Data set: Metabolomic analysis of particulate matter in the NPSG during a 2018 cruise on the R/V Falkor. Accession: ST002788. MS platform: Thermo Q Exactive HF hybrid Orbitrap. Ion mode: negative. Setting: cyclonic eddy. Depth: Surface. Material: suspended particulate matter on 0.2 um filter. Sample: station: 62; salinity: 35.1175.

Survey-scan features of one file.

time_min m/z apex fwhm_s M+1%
19.65 132.983 2.2e6 22 -
19.67 130.040 6.6e5 5 -
19.69 109.040 2.3e6 48 -
19.69 148.051 8.5e5 18 -
19.69 92.024 8.1e5 12 -
19.69 136.051 8.0e5 23 -
19.69 131.035 7.7e5 5 -
19.69 163.062 6.4e5 8 -
19.73 60.983 9.4e5 8 -
19.79 94.979 1.3e6 105 -
19.87 60.983 1.1e6 12 -
19.90 109.040 2.2e6 13 -
19.94 107.035 2.7e6 10 -
19.94 132.056 1.5e6 48 -
19.94 122.035 7.7e5 15 -
19.96 65.013 1.1e6 13 -
19.96 66.009 6.9e5 6 -
19.99 172.976 6.4e5 48 -
20.02 140.965 3.8e6 31 15
20.04 156.942 1.7e6 23 -
20.04 60.983 1.1e6 12 -
20.09 182.955 8.3e5 38 -
20.12 180.957 6.0e6 40 -
20.12 248.928 7.9e5 41 -
20.14 222.915 1.3e6 37 -
20.14 60.967 9.5e5 11 -
20.14 60.870 6.3e5 8 -
20.15 60.983 1.2e6 10 -
20.17 286.923 2.0e6 53 -
20.17 61.017 8.3e5 11 -
20.17 181.958 8.3e5 24 -
20.18 246.930 5.8e6 45 -
20.20 312.902 3.1e6 47 16
20.20 109.040 2.7e6 26 -
20.20 262.908 9.9e5 44 -
20.20 150.962 8.3e5 10 -
20.24 247.931 7.3e5 44 23
20.27 145.051 1.1e6 12 -
20.27 134.035 6.7e5 16 -
20.35 418.867 2.7e6 56 -
20.35 250.921 2.2e6 64 -
20.35 328.880 1.2e6 41 -
20.36 283.906 2.0e6 49 27
20.36 524.831 1.3e6 48 -
20.36 394.851 6.9e5 51 -
20.36 590.803 6.5e5 14 34
20.39 304.404 1.1e6 26 -
20.39 60.869 7.2e5 7 -
20.39 61.115 7.1e5 12 -
20.41 60.967 9.4e5 7 -
20.42 378.874 1.2e6 50 -
20.44 357.386 1.0e6 56 -
20.44 357.884 8.7e5 59 -
20.48 60.983 1.2e6 21 -
20.50 344.878 1.0e6 58 -
20.56 336.889 4.1e6 66 -
20.56 389.871 3.7e6 79 18
20.56 352.895 2.5e6 60 -
20.56 568.813 2.0e6 62 -
20.56 337.888 7.1e5 53 -
20.57 458.859 8.4e5 48 -
20.57 376.881 8.0e5 26 -
20.60 303.903 4.0e6 61 -
20.60 409.868 3.9e6 77 26
20.60 68.013 1.3e6 5 -
20.62 356.885 4.5e6 80 -
20.62 462.850 2.8e6 73 32
20.62 548.817 2.5e6 72 -
20.62 304.902 7.4e5 49 -
20.66 410.867 8.9e5 44 -
20.68 442.852 2.2e6 58 -
20.68 621.794 1.5e6 47 -
20.68 727.759 9.4e5 37 -
20.68 516.832 6.6e5 57 -
20.69 311.892 8.1e5 52 -
20.72 291.896 1.2e6 42 -
20.72 337.390 9.7e5 48 -
20.72 496.836 8.2e5 14 -
20.72 569.814 7.1e5 34 -
20.74 60.983 1.1e6 15 -
20.76 106.040 7.8e6 12 -
20.76 91.029 1.5e6 77 -
20.76 61.001 1.2e6 65 -
20.78 83.024 3.1e6 6 -
20.78 109.040 2.7e6 12 -
20.78 65.013 8.7e5 7 -
20.78 82.029 8.1e5 5 -
20.79 515.832 2.7e6 74 -
20.79 397.860 1.1e6 58 -
20.81 496.337 8.5e5 38 -
20.81 549.818 7.1e5 50 -
20.81 516.333 6.9e5 52 -
20.81 576.802 6.7e5 16 -
20.82 463.849 7.2e5 48 -
20.84 390.372 1.0e6 47 -
20.88 495.836 3.2e6 74 -
20.90 364.874 9.9e5 49 -
20.90 503.824 6.6e5 17 -
20.96 229.935 2.9e6 73 -
20.96 813.732 1.1e6 44 -
20.96 556.806 7.7e5 34 -
20.97 162.959 9.4e7 81 -
20.97 60.967 6.9e5 13 -
21.00 442.866 8.5e5 15 -
21.00 443.354 6.3e5 38 -
21.02 145.983 1.9e6 79 -
21.02 163.062 7.2e5 4 -
21.02 121.051 6.4e5 4 -
21.03 106.040 9.1e6 10 4
21.03 107.035 2.4e6 11 -
21.03 91.029 1.8e6 7 -
21.03 68.013 1.8e6 5 -
21.03 145.051 1.4e6 4 -
21.03 148.051 1.2e6 4 -
21.03 92.024 1.0e6 4 -
21.03 136.051 1.0e6 11 -
21.03 122.035 9.5e5 10 -
21.03 134.035 9.2e5 4 -
21.03 120.056 9.0e5 4 -
21.03 105.045 8.8e5 4 -
21.03 107.024 7.5e5 4 -
21.03 131.035 7.2e5 4 -
21.03 95.024 7.0e5 12 -
21.03 130.040 6.8e5 6 -
21.03 150.066 6.8e5 4 -
21.03 66.009 6.7e5 33 -
21.04 420.864 1.0e6 57 -
21.06 164.964 1.1e6 74 -
21.07 60.870 7.1e5 9 -
21.09 96.987 4.8e6 59 -
21.12 188.939 4.1e7 82 -
21.12 122.966 3.8e7 83 1
21.12 655.288 9.0e5 26 -
21.12 683.774 8.2e5 8 -
21.13 400.868 1.2e8 63 5
21.13 228.932 1.1e8 76 -
21.13 294.904 7.9e7 72 -
21.13 312.915 7.0e6 62 -
21.13 206.950 6.1e6 72 -
21.13 683.440 2.4e6 34 -
21.13 613.299 2.2e6 42 -
21.13 295.405 1.7e6 44 -
21.13 296.908 1.4e6 68 -
21.13 674.775 1.2e6 47 -
21.13 508.836 8.2e5 29 -
21.13 602.802 6.9e5 19 -
21.15 760.751 2.0e6 39 20
21.15 732.093 1.8e6 28 -
21.15 163.963 1.3e6 78 -
21.15 356.904 1.1e6 61 -
21.15 866.715 8.5e5 35 -
21.15 864.719 7.1e5 41 -
21.15 431.869 6.3e5 8 -
21.16 546.825 1.4e7 60 -
21.16 80.011 7.0e6 74 -
21.16 453.851 5.8e6 46 -
21.16 272.922 4.6e6 72 -
21.16 560.317 1.7e6 45 -
21.16 719.264 1.6e6 35 20
21.16 378.886 1.5e6 52 -
21.16 480.853 9.8e5 35 -
21.16 61.115 7.3e5 33 -
21.16 655.786 7.1e5 22 -
21.18 295.907 2.8e6 70 -
21.18 568.835 6.8e5 10 -
21.19 270.929 6.4e5 43 -
21.21 348.388 4.4e6 52 51
21.21 739.761 8.9e5 26 -
21.22 367.882 4.8e7 56 6
21.22 506.833 2.6e7 61 7
21.22 685.776 9.5e6 40 -
21.22 314.900 6.3e6 57 -
21.22 654.787 4.7e6 42 -
21.22 335.900 3.4e6 64 -
21.22 707.768 2.1e6 45 -
21.22 468.856 1.9e6 58 -
21.22 590.816 1.6e6 49 -
21.22 749.761 1.2e6 29 -
21.22 772.246 1.1e6 26 -
21.22 547.829 1.0e6 45 -
21.22 860.048 7.3e5 11 -
21.24 643.797 1.3e6 34 -
21.25 454.352 8.3e5 22 -
21.28 140.977 6.6e6 73 -
21.30 537.833 9.5e5 25 -
21.30 580.814 9.2e5 10 -
21.31 559.815 1.4e7 45 -
21.31 718.762 1.4e7 37 -
21.31 106.040 4.9e6 11 -
21.31 401.370 4.9e6 53 -
21.31 60.008 3.8e6 49 -
21.31 844.723 2.8e6 34 -
21.31 802.740 2.2e6 29 -
21.31 205.966 2.2e6 28 -
21.31 696.775 2.1e6 35 -
21.31 666.282 2.1e6 26 11
21.31 183.983 1.2e6 28 -
21.31 792.242 1.1e6 34 59
21.31 838.058 9.0e5 24 -
21.31 780.742 7.4e5 16 -
21.32 612.797 3.5e7 53 -
21.32 824.726 1.7e7 45 11
21.32 665.780 1.2e7 41 12
21.32 771.744 6.5e6 34 -
21.32 484.852 4.9e6 59 -
21.32 791.740 4.5e6 34 15
21.32 271.938 3.1e6 26 -
21.32 686.277 1.9e6 11 58
21.32 877.708 1.8e6 27 -
21.32 84.990 1.8e6 56 -
21.32 156.012 1.2e6 67 -
21.32 758.752 1.2e6 44 -
21.32 189.942 1.1e6 78 -
21.32 602.303 7.9e5 23 -
21.34 100.984 3.5e7 63 -
21.34 268.925 3.4e7 71 -
21.34 96.987 4.9e6 14 -
21.34 368.384 4.5e6 45 -
21.34 296.919 3.4e6 60 -
21.34 362.892 2.8e6 60 -
21.34 754.083 2.1e6 34 -
21.34 633.295 1.5e6 38 -
21.34 417.895 1.1e6 22 -
21.34 230.947 8.4e5 35 -
21.34 168.972 6.8e5 44 -
21.35 245.959 7.7e5 25 -
21.37 334.897 8.3e7 71 -
21.37 347.886 5.0e7 57 -
21.37 440.861 3.7e7 63 5
21.37 632.793 9.7e6 40 -
21.37 579.811 8.5e6 41 -
21.37 184.967 8.0e6 76 -
21.37 738.758 7.0e6 40 -
21.37 526.828 4.4e6 41 -
21.37 613.801 3.2e6 45 -
21.37 311.931 2.7e6 25 -
21.37 377.902 1.7e6 25 -
21.37 719.765 1.6e6 27 -
21.37 100.000 1.6e6 38 -
21.37 767.415 1.6e6 33 -
21.37 789.405 1.5e6 14 -
21.37 161.975 1.5e6 29 -
21.37 739.260 1.3e6 39 -
21.37 648.119 9.8e5 25 -
21.37 772.746 9.2e5 36 -
21.37 825.228 9.0e5 11 -
21.37 826.732 8.9e5 45 -
21.37 609.790 8.2e5 20 -
21.37 719.097 7.4e5 14 -
21.37 852.713 7.1e5 14 -
21.37 381.880 6.7e5 23 -
21.37 715.755 6.4e5 6 -
21.37 754.418 6.4e5 17 -
21.38 144.975 2.2e7 46 -
21.38 106.040 6.9e6 11 -
21.38 230.936 1.7e6 75 -
21.38 560.818 1.6e6 36 -
21.38 61.001 1.1e6 19 -
21.38 724.771 6.8e5 10 -
21.40 150.962 1.3e6 77 -
21.41 269.928 8.6e5 62 -
21.43 580.313 1.6e6 37 -
21.46 190.954 4.1e6 74 -
21.46 165.973 1.4e6 35 -
21.46 621.819 8.2e5 10 -
21.47 166.957 1.6e7 85 -
21.47 96.987 4.6e6 9 -
21.47 832.714 7.1e5 14 -
21.47 694.766 6.9e5 5 -
21.47 711.432 6.5e5 13 -
21.47 769.771 6.4e5 29 -
21.49 652.790 2.6e6 57 14
21.49 204.913 2.2e6 39 -
21.49 840.700 1.4e6 7 -
21.49 779.731 1.1e6 14 -
21.49 461.838 9.9e5 11 -
21.49 799.728 9.6e5 14 -
21.49 160.949 7.8e5 10 -
21.49 65.013 7.1e5 5 -
21.50 202.952 4.5e6 71 -
21.50 416.842 4.4e6 21 -
21.50 256.927 3.9e6 67 -
21.50 310.878 3.8e6 22 -
21.50 350.870 3.7e6 37 -
21.50 244.906 3.5e6 17 -
21.50 355.873 3.3e6 35 -
21.50 402.884 2.4e6 58 -
21.50 522.807 2.3e6 11 -
21.50 746.747 1.9e6 15 20
21.50 178.933 1.1e6 13 -
21.50 727.757 9.6e5 11 -
21.50 128.980 9.4e5 45 -
21.50 734.736 7.5e5 11 -
21.50 663.807 7.0e5 15 -
21.54 76.987 1.1e7 5 -
